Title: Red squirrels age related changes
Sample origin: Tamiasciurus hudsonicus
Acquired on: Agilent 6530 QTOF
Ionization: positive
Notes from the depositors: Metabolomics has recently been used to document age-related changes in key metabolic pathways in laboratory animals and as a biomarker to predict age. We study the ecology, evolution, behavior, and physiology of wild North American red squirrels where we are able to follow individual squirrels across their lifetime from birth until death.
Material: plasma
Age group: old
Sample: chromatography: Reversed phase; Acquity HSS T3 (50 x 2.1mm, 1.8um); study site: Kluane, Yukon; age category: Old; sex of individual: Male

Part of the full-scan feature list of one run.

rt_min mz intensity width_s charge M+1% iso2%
0.51 110.009 1.2e6 4 1 16 14
0.51 151.035 5.3e5 4 1 18 15
0.51 125.986 8.2e4 4 1 5 -
0.51 84.960 2.6e4 4 - - -
0.52 223.989 1.5e5 3 - - -
0.52 224.990 4.6e4 3 - - -
0.52 225.987 4.5e4 3 - - -
0.52 182.964 2.6e4 3 - - -
0.52 265.015 2.2e4 3 - - -
0.52 147.112 3.6e4 3 1 7 -
0.52 133.097 1.8e4 4 - - -
0.54 272.945 4.2e4 3 1 16 14
0.54 204.957 2.1e4 2 1 16 -
0.54 340.933 1.9e4 2 1 17 -
0.55 408.920 3.1e4 2 1 18 -
0.56 226.952 3.3e5 3 1 3 1
0.56 90.977 1.4e5 3 1 1 -
0.56 158.964 9.5e4 3 - - -
0.56 430.915 5.5e4 3 - - -
0.56 362.927 5.0e4 3 1 6 -
0.56 498.903 3.2e4 2 1 10 -
0.56 242.926 2.7e4 2 - - -
0.56 566.890 2.6e4 2 - - -
0.56 702.865 2.4e4 2 - - -
0.56 634.877 1.9e4 2 - - -
0.56 294.940 1.8e4 3 - - -
0.56 770.852 1.8e4 2 - - -
0.57 164.920 2.1e4 2 - - -
0.57 216.924 9.2e4 2 1 3 32
0.58 80.949 5.6e4 3 - - -
0.58 82.946 1.9e4 3 - - -
0.59 206.894 1.9e4 4 - - -
0.60 280.093 8.5e4 2 - - -
0.64 257.125 2.1e5 2 - - -
0.64 162.090 1.5e5 2 1 7 -
0.64 198.062 6.0e4 2 - - -
0.65 151.122 2.2e5 2 1 8 -
0.65 136.027 7.2e4 3 - - -
0.65 76.057 6.0e4 3 1 3 -
0.65 114.045 2.0e4 3 - - -
0.65 176.081 2.0e4 2 - - -
0.66 61.023 7.3e5 3 1 2 -
0.66 193.132 1.3e5 3 1 9 -
0.66 121.051 7.8e4 3 1 4 -
0.66 154.037 7.5e4 3 - - -
0.66 249.133 3.9e4 3 - - -
0.66 181.010 2.7e4 4 - - -
0.66 170.013 2.4e4 2 - - -
0.67 132.056 2.6e5 3 1 6 4
0.67 217.046 2.0e4 4 - - -
0.67 138.031 5.5e4 3 1 8 -
0.68 116.050 3.4e5 3 1 7 -
0.68 144.081 2.4e5 5 1 8 -
0.68 219.148 1.6e5 4 1 12 -
0.68 230.075 7.2e4 5 1 17 5
0.68 70.048 6.9e4 3 1 5 -
0.68 283.141 6.7e4 3 1 15 -
0.68 160.111 6.4e4 3 1 12 -
0.68 252.055 5.8e4 3 - - -
0.68 309.156 5.5e4 3 1 16 -
0.69 204.102 4.0e4 4 - - -
0.69 166.061 3.2e4 3 1 8 -
0.69 130.065 2.6e4 7 1 8 -
0.70 72.064 3.2e5 4 1 5 -
0.70 148.076 2.4e4 7 1 9 -
0.71 118.067 5.5e5 6 1 6 -
0.71 190.972 3.1e4 2 - - -
0.71 229.132 2.4e4 5 - - -
0.72 472.973 2.1e4 5 - - -
0.73 236.978 1.5e5 4 1 7 2
0.73 128.999 3.4e4 3 - - -
0.73 686.989 2.5e4 4 1 22 9
0.74 214.996 1.2e6 3 1 7 2
0.74 429.008 1.2e5 3 1 14 4
0.74 450.991 7.5e4 4 1 14 -
0.74 665.006 6.3e4 3 1 21 7
0.74 643.023 4.9e4 3 1 21 8
0.74 230.970 4.0e4 3 1 7 -
0.74 901.007 3.9e4 3 1 29 10
0.74 879.023 3.4e4 3 1 27 12
0.74 407.025 3.1e4 3 1 15 -
0.74 147.056 2.8e4 9 - - -
0.82 134.996 4.4e4 5 - - -
0.87 130.044 8.4e4 4 1 6 -
0.87 152.032 5.5e4 3 1 8 -
0.87 130.076 3.6e4 3 - - -
0.87 140.062 3.5e4 8 1 10 -
0.89 118.082 8.5e5 5 1 6 1
0.89 72.077 6.3e5 5 1 5 -
0.93 204.118 1.1e5 4 1 11 -
0.93 130.081 5.5e4 6 1 9 -
0.93 148.092 3.1e4 8 1 9 -
0.94 267.055 2.3e4 4 - - -
0.97 159.023 4.2e4 12 - - -
0.97 204.058 3.3e4 8 - - -
0.98 172.038 2.7e4 6 - - -
0.99 133.029 1.3e5 6 - - -
0.99 104.050 7.5e4 6 1 5 5
1.00 150.055 8.2e5 6 1 6 5
1.01 158.114 3.9e4 7 - - -
